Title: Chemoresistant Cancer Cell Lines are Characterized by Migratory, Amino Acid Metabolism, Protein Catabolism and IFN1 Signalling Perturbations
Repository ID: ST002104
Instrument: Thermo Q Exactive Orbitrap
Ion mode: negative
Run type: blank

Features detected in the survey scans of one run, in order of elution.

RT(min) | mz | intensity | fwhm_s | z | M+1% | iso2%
19.30 | 202.1526 | 9.8e4 | 21 | - | - | -
19.32 | 405.6586 | 2.3e5 | 25 | - | - | -
19.32 | 205.8644 | 2.0e5 | 18 | - | - | -
19.32 | 238.8977 | 1.8e5 | 27 | - | - | -
19.32 | 154.9085 | 1.4e5 | 23 | - | - | -
19.32 | 338.7931 | 1.1e5 | 4 | - | - | -
19.32 | 251.7797 | 1.1e5 | 33 | - | - | -
19.33 | 318.7238 | 2.6e5 | 29 | - | - | -
19.33 | 218.8277 | 2.3e5 | 36 | - | - | -
19.33 | 524.7073 | 1.6e5 | 6 | - | - | -
19.33 | 143.1074 | 1.2e5 | 26 | - | - | -
19.33 | 293.8312 | 9.4e4 | 10 | - | - | -
19.35 | 140.9395 | 1.2e5 | 10 | - | - | -
19.36 | 606.6834 | 9.1e4 | 13 | - | - | -
19.38 | 205.7997 | 2.1e5 | 6 | - | - | -
19.38 | 160.9269 | 2.0e5 | 5 | - | - | -
19.38 | 117.0191 | 1.4e5 | 17 | - | - | -
19.38 | 123.9804 | 1.1e5 | 7 | - | - | -
19.38 | 384.6992 | 9.9e4 | 16 | - | - | -
19.39 | 305.8691 | 1.5e5 | 13 | - | - | -
19.39 | 575.6839 | 1.3e5 | 15 | - | - | -
19.39 | 278.8283 | 1.3e5 | 13 | - | - | -
19.39 | 260.8827 | 1.2e5 | 24 | - | - | -
19.39 | 476.6261 | 1.1e5 | 20 | - | - | -
19.39 | 194.9076 | 9.8e4 | 26 | - | - | -
19.39 | 187.8749 | 9.6e4 | 12 | - | - | -
19.41 | 229.7905 | 3.0e5 | 11 | - | - | -
19.41 | 132.8784 | 1.8e5 | 20 | - | - | -
19.41 | 203.8699 | 1.4e5 | 5 | - | - | -
19.41 | 307.7260 | 1.3e5 | 23 | - | - | -
19.42 | 740.4989 | 3.1e5 | 110 | - | - | -
19.42 | 160.9749 | 1.4e5 | 5 | - | - | -
19.42 | 196.8831 | 1.1e5 | 14 | - | - | -
19.44 | 372.2212 | 1.8e5 | 72 | - | - | -
19.44 | 223.8096 | 1.2e5 | 11 | - | - | -
19.44 | 187.0971 | 1.0e5 | 5 | - | - | -
19.45 | 622.7106 | 1.4e5 | 9 | - | - | -
19.47 | 98.9666 | 9.9e4 | 41 | - | - | -
19.48 | 205.8164 | 1.8e5 | 37 | - | - | -
19.48 | 116.9748 | 1.6e5 | 9 | - | - | -
19.48 | 505.7295 | 1.3e5 | 10 | - | - | -
19.50 | 586.7078 | 1.5e5 | 13 | - | - | -
19.50 | 163.9505 | 9.6e4 | 6 | - | - | -
19.51 | 205.8058 | 1.5e5 | 11 | - | - | -
19.51 | 134.8500 | 1.1e5 | 31 | - | - | -
19.51 | 123.8981 | 1.0e5 | 19 | - | - | -
19.51 | 235.1699 | 9.6e4 | 40 | - | - | -
19.53 | 132.8529 | 1.4e5 | 16 | - | - | -
19.54 | 160.9627 | 1.9e5 | 10 | - | - | -
19.54 | 696.6224 | 1.0e5 | 7 | - | - | -
19.54 | 234.8474 | 9.2e4 | 16 | - | - | -
19.56 | 185.1053 | 1.6e5 | 15 | - | - | -
19.56 | 141.9790 | 1.0e5 | 14 | - | - | -
19.57 | 305.8690 | 1.3e5 | 40 | - | - | -
19.57 | 515.3321 | 1.1e5 | 9 | - | - | -
19.57 | 314.6950 | 9.4e4 | 5 | - | - | -
19.59 | 453.3340 | 1.2e5 | 57 | - | - | -
19.59 | 296.8394 | 1.1e5 | 21 | - | - | -
19.61 | 214.8939 | 2.1e5 | 26 | - | - | -
19.61 | 224.8017 | 1.7e5 | 44 | - | - | -
19.61 | 180.8128 | 1.4e5 | 14 | - | - | -
19.61 | 587.7076 | 1.3e5 | 16 | - | - | -
19.61 | 184.9291 | 1.1e5 | 13 | - | - | -
19.62 | 203.8142 | 2.1e5 | 33 | - | - | -
19.62 | 203.8680 | 1.5e5 | 7 | - | - | -
19.62 | 205.8648 | 1.3e5 | 7 | - | - | -
19.62 | 158.8510 | 1.3e5 | 31 | - | - | -
19.64 | 323.6940 | 2.2e5 | 63 | - | - | -
19.64 | 199.1700 | 2.1e5 | 91 | - | - | -
19.64 | 319.6984 | 1.2e5 | 24 | - | - | -
19.65 | 226.1641 | 3.9e5 | 143 | - | - | -
19.65 | 325.6916 | 1.2e5 | 15 | - | - | -
19.67 | 115.0763 | 9.0e4 | 12 | - | - | -
19.68 | 720.6674 | 1.4e5 | 21 | - | - | -
19.68 | 486.7508 | 1.2e5 | 16 | - | - | -
19.70 | 205.8579 | 1.2e5 | 11 | - | - | -
19.71 | 172.9168 | 3.5e5 | 77 | - | - | -
19.73 | 307.8667 | 2.0e5 | 73 | - | - | -
19.73 | 222.8038 | 1.2e5 | 19 | - | - | -
19.73 | 132.8574 | 1.1e5 | 5 | - | - | -
19.73 | 215.8356 | 9.4e4 | 7 | - | - | -
19.73 | 116.9715 | 9.3e4 | 9 | - | - | -
19.79 | 741.5012 | 9.1e4 | 18 | - | - | -
19.80 | 134.8545 | 1.4e5 | 7 | - | - | -
19.80 | 116.9507 | 1.1e5 | 6 | - | - | -
19.80 | 175.0609 | 1.0e5 | 13 | - | - | -
19.82 | 218.8896 | 1.0e5 | 38 | - | - | -
19.83 | 321.6961 | 2.4e5 | 56 | - | - | -
19.83 | 203.8033 | 9.9e4 | 6 | - | - | -
19.83 | 738.6404 | 9.5e4 | 7 | - | - | -
19.85 | 185.1054 | 1.0e5 | 34 | - | - | -
19.90 | 180.9344 | 9.4e4 | 22 | - | - | -
19.91 | 203.8692 | 1.4e5 | 15 | - | - | -
19.93 | 118.9636 | 1.1e5 | 14 | - | - | -
19.99 | 238.7561 | 7.5e5 | 82 | - | - | -
20.02 | 278.7109 | 9.4e4 | 47 | - | - | -
20.06 | 316.6914 | 1.0e5 | 50 | - | - | -
20.06 | 442.7796 | 9.9e4 | 15 | - | - | -
20.08 | 480.7370 | 1.1e5 | 18 | - | - | -
20.08 | 205.8641 | 1.0e5 | 14 | - | - | -
